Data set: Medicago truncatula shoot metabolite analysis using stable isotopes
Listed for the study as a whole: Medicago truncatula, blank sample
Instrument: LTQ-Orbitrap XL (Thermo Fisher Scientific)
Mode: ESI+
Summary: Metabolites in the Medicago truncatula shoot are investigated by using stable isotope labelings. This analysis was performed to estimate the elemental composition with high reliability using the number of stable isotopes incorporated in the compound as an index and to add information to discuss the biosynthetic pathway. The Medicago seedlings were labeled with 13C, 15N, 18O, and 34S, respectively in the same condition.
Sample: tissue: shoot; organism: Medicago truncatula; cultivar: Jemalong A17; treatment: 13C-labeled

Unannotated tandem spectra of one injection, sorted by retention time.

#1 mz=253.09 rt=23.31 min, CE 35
large (> 25 %): 206.14, 207.16, 208.16, 234.06, 235.06, 236.00. small (≤ 25 %): 196.23, 210.30, 211.17, 223.24, 224.30, 232.35.

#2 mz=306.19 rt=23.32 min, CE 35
large (> 25 %): 243.02, 261.14, 264.28, 288.21. small (≤ 25 %): 97.03, 115.05, 143.17, 215.08, 217.20, 218.16, 232.22, 250.24, 259.26, 260.27, 262.16, 263.25, 265.12, 271.10, 272.96, 274.07, 277.50, 283.93, 285.48, 289.20, 291.33, 292.29, 296.99, 306.22.

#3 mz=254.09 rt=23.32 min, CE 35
large (> 25 %): 208.10, 236.04.

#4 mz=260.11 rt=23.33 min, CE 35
large (> 25 %): 215.19, 244.08. small (≤ 25 %): 216.18.

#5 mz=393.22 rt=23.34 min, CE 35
large (> 25 %): 357.02, 357.94, 375.01, 376.01. small (≤ 25 %): 149.12, 238.53, 239.19, 240.13, 256.93, 258.21, 339.03, 340.08, 348.21, 349.25, 350.25, 356.35, 360.28, 373.64.

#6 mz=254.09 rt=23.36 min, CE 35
large (> 25 %): 208.08, 236.02.

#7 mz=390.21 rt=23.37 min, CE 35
large (> 25 %): 237.12, 354.93, 372.94. small (≤ 25 %): 236.21, 255.13, 327.33, 336.32, 337.11, 354.14, 357.12, 358.25, 371.32, 372.20.

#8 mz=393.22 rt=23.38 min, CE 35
large (> 25 %): 356.95, 358.01, 375.05, 375.99. small (≤ 25 %): 149.15, 221.20, 239.04, 240.18, 257.02, 258.08, 339.04, 340.02, 349.27, 350.31, 356.25, 374.42.

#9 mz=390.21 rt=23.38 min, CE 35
large (> 25 %): 237.07, 337.07, 354.38, 354.99, 372.35, 373.13. small (≤ 25 %): 219.16, 235.97, 254.57, 255.21, 319.35, 336.34, 345.23, 357.35, 358.35.

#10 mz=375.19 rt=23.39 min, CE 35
large (> 25 %): 239.17, 339.08, 342.30, 356.44, 357.05. small (≤ 25 %): 132.07, 221.15, 232.09, 238.37, 255.18, 256.99, 274.87, 291.31, 293.31, 297.25, 310.87, 311.74, 312.48, 328.93, 330.10, 338.42, 341.32, 343.23, 355.71, 358.07, 358.90, 365.73, 366.50.

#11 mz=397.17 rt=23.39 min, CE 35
large (> 25 %): 351.46, 352.31. small (≤ 25 %): 307.22, 308.28, 309.39, 334.39, 353.28.

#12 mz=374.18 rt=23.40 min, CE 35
large (> 25 %): 238.01, 337.98, 355.41, 356.05. small (≤ 25 %): 131.01, 132.09, 220.20, 256.11, 311.23, 320.03, 329.24, 340.25, 341.23, 342.26, 357.41, 365.09.

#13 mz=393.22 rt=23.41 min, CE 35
large (> 25 %): 356.94, 358.01, 375.10, 376.00. small (≤ 25 %): 238.34, 239.12, 240.23, 257.00, 258.13, 338.97, 340.04, 349.30, 350.25, 374.40.

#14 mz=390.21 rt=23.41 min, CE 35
large (> 25 %): 237.17, 355.00, 372.32, 373.07. small (≤ 25 %): 219.01, 236.09, 255.07, 336.27, 337.05, 354.22, 357.11, 371.56.

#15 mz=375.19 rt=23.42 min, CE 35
large (> 25 %): 239.06, 339.07, 342.23, 357.06. small (≤ 25 %): 221.10, 233.54, 238.07, 248.65, 250.38, 257.11, 291.42, 311.28, 315.39, 321.18, 328.21, 329.21, 330.45, 331.28, 337.95, 340.03, 341.28, 343.27, 345.12, 356.34, 358.24, 359.00, 365.65, 366.53.

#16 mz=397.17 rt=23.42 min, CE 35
large (> 25 %): 351.33, 352.29. small (≤ 25 %): 229.24, 308.28, 309.33, 334.30, 353.28.

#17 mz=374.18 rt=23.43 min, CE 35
large (> 25 %): 238.05, 337.99, 355.97. small (≤ 25 %): 131.05, 132.05, 220.10, 255.99, 320.11, 328.30, 337.32, 341.24, 342.36, 355.35, 357.46, 365.23.

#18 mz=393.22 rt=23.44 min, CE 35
large (> 25 %): 357.01, 357.98, 375.05, 376.01. small (≤ 25 %): 238.42, 239.15, 240.15, 257.02, 258.05, 338.98, 340.00, 349.28, 350.24, 356.40, 374.32.

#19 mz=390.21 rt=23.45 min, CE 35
large (> 25 %): 237.19, 354.30, 355.08, 372.21, 373.00. small (≤ 25 %): 219.16, 236.54, 255.17, 319.22, 336.20, 337.06, 357.18, 358.27, 371.29.

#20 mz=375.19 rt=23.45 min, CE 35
large (> 25 %): 239.16, 339.16, 342.28, 356.21, 357.02. small (≤ 25 %): 132.31, 133.22, 151.20, 221.12, 232.16, 238.19, 257.10, 291.20, 293.16, 294.36, 321.36, 328.41, 329.39, 337.45, 338.48, 341.15, 343.26, 349.46, 352.46, 358.15, 359.11, 365.50, 366.36.

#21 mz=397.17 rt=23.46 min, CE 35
large (> 25 %): 351.29, 352.28. small (≤ 25 %): 229.34, 308.29, 309.30, 334.40, 353.25, 379.14.

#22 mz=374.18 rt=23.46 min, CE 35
large (> 25 %): 238.09, 337.98, 355.99. small (≤ 25 %): 130.97, 132.05, 220.04, 256.14, 320.30, 328.22, 329.19, 341.25, 342.25, 355.37, 357.12, 358.00, 364.70.

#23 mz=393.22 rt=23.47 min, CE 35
large (> 25 %): 357.06, 358.01, 375.09, 375.99. small (≤ 25 %): 149.10, 239.01, 240.10, 257.05, 258.15, 339.01, 340.03, 348.50, 349.40, 350.30, 356.33, 374.42.

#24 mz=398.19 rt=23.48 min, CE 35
large (> 25 %): 145.02, 354.31, 380.99, 382.12. small (≤ 25 %): 127.07, 146.15, 220.21, 235.15, 237.12, 238.09, 253.11, 255.15, 256.17, 310.36, 311.29, 336.28, 337.25, 352.37, 353.45, 355.29, 363.15, 364.18, 367.04, 367.84, 371.52, 379.22, 383.70, 390.71.

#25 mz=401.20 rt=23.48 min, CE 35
large (> 25 %): 144.99, 382.19, 383.12. small (≤ 25 %): 127.03, 146.02, 221.19, 237.02, 238.44, 239.20, 255.09, 257.03, 309.81, 337.39, 339.38, 345.87, 347.20, 354.74, 355.40, 356.35, 364.17, 365.11, 369.35, 381.23, 391.53.

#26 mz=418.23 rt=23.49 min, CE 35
large (> 25 %): 373.31, 400.10, 401.01. small (≤ 25 %): 145.13, 207.33, 329.20, 330.16, 331.39, 355.27, 356.27, 365.24, 372.23, 374.36, 382.05, 383.22, 385.26, 399.47.

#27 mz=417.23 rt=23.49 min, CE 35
large (> 25 %): 399.36, 400.11. small (≤ 25 %): 145.05, 364.18, 371.50, 372.28, 373.31, 381.49, 382.13.

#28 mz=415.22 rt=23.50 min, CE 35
large (> 25 %): 399.22, 400.07. small (≤ 25 %): 145.02, 364.16, 372.32, 373.30, 374.39, 381.05, 382.12, 398.40, 401.00.

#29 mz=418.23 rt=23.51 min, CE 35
large (> 25 %): 373.35, 400.00, 401.00. small (≤ 25 %): 145.14, 355.30, 365.12, 372.33, 374.41, 382.16, 383.13.

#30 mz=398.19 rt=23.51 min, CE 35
large (> 25 %): 127.08, 145.02, 381.09, 382.09. small (≤ 25 %): 128.02, 146.06, 237.10, 238.08, 255.12, 256.15, 345.36, 346.16, 354.29, 363.14, 364.09, 390.64.

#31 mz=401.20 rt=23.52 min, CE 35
large (> 25 %): 144.93, 382.06, 383.08. small (≤ 25 %): 127.01, 132.10, 146.06, 221.18, 256.10, 256.93, 258.51, 347.15, 355.20, 356.48, 364.10, 365.16, 369.35.

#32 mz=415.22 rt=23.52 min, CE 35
large (> 25 %): 398.95. small (≤ 25 %): 371.27, 372.35, 381.27.

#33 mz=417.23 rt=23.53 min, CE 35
large (> 25 %): 399.15, 400.04. small (≤ 25 %): 145.00, 364.27, 371.27, 372.30, 373.32, 374.43, 381.04, 382.12, 398.46, 401.15.

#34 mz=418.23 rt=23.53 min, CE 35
large (> 25 %): 373.24, 400.04, 401.05. small (≤ 25 %): 145.02, 354.96, 365.20, 372.24, 374.35, 381.97, 383.14, 399.39.

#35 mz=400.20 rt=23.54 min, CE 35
large (> 25 %): 145.00, 381.06, 382.14. small (≤ 25 %): 127.06, 145.97, 220.17, 237.09, 238.07, 255.03, 256.03, 336.21, 337.20, 344.99, 346.27, 363.13, 364.15.

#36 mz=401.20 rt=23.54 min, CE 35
large (> 25 %): 144.98, 382.08, 383.20. small (≤ 25 %): 127.02, 146.02, 239.03, 256.05, 256.93, 305.12, 320.24, 337.26, 338.15, 347.26, 354.34, 355.57, 364.08, 365.18, 384.93.

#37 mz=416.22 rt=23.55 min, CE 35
large (> 25 %): 399.02. small (≤ 25 %): 145.07, 371.34, 372.39, 381.11, 398.36.

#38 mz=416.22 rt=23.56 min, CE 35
large (> 25 %): 400.12, 401.06. small (≤ 25 %): 145.10, 365.06, 372.35, 373.30, 374.32, 375.36, 381.98, 383.05, 399.39, 402.06.

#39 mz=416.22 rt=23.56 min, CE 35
large (> 25 %): 400.02. small (≤ 25 %): 145.09, 372.32, 373.35, 382.18, 399.20.

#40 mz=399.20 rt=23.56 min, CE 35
large (> 25 %): 144.99, 382.06, 383.04. small (≤ 25 %): 127.12, 146.04, 221.29, 239.12, 256.16, 257.14, 338.50, 346.53, 355.21, 364.28, 365.17.

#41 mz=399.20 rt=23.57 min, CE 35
large (> 25 %): 127.08, 144.96, 381.10, 382.04. small (≤ 25 %): 146.06, 219.08, 220.04, 238.12, 255.06, 256.18, 336.81, 346.23, 355.34, 363.06, 364.12, 367.30, 391.17.

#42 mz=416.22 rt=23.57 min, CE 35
large (> 25 %): 399.05. small (≤ 25 %): 363.07, 371.30, 372.37, 381.02, 398.40.

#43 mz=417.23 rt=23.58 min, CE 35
large (> 25 %): 399.03, 400.09. small (≤ 25 %): 145.08, 371.16, 372.30, 373.38, 374.41, 381.05, 382.11, 400.99.

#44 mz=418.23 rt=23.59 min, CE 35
large (> 25 %): 400.18, 401.04. small (≤ 25 %): 145.00, 365.20, 372.28, 373.39, 374.33, 382.31, 383.23.

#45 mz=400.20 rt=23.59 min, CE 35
large (> 25 %): 127.06, 144.97, 381.04, 382.12. small (≤ 25 %): 128.05, 146.07, 193.12, 220.20, 237.16, 238.12, 255.00, 256.16, 316.27, 337.06, 346.18, 349.80, 353.49, 355.21, 363.11, 364.15, 375.89, 383.73, 390.50.

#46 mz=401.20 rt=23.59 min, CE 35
large (> 25 %): 145.07, 382.04, 383.16. small (≤ 25 %): 127.10, 128.11, 146.13, 238.16, 239.14, 256.13, 256.88, 317.32, 338.33, 347.29, 355.24, 364.26, 365.10, 384.58, 392.64.

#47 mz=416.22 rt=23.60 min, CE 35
large (> 25 %): 398.95. small (≤ 25 %): 145.02, 371.26, 372.27, 381.20.

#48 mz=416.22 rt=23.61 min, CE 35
large (> 25 %): 399.50, 400.17, 401.03. small (≤ 25 %): 145.08, 372.28, 373.35, 374.32, 375.40, 382.14, 383.15, 402.06.

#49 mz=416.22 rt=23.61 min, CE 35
large (> 25 %): 400.02. small (≤ 25 %): 145.03, 364.21, 371.24, 372.29, 373.39, 381.96, 399.18.

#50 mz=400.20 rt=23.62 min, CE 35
large (> 25 %): 127.11, 145.02, 381.11, 382.09. small (≤ 25 %): 146.08, 219.30, 220.23, 236.97, 238.23, 254.79, 256.02, 303.31, 311.15, 336.18, 337.22, 346.19, 354.28, 355.34, 363.15, 364.16, 366.85, 368.42, 383.42, 390.44.

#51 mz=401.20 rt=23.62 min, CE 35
large (> 25 %): 145.05, 382.10, 383.09. small (≤ 25 %): 127.01, 132.11, 146.18, 220.28, 235.32, 256.48, 257.09, 310.99, 317.16, 337.05, 338.38, 339.68, 341.29, 347.27, 355.07, 364.04, 364.65, 365.26, 367.35, 368.34, 369.37, 372.10, 384.73, 391.62.
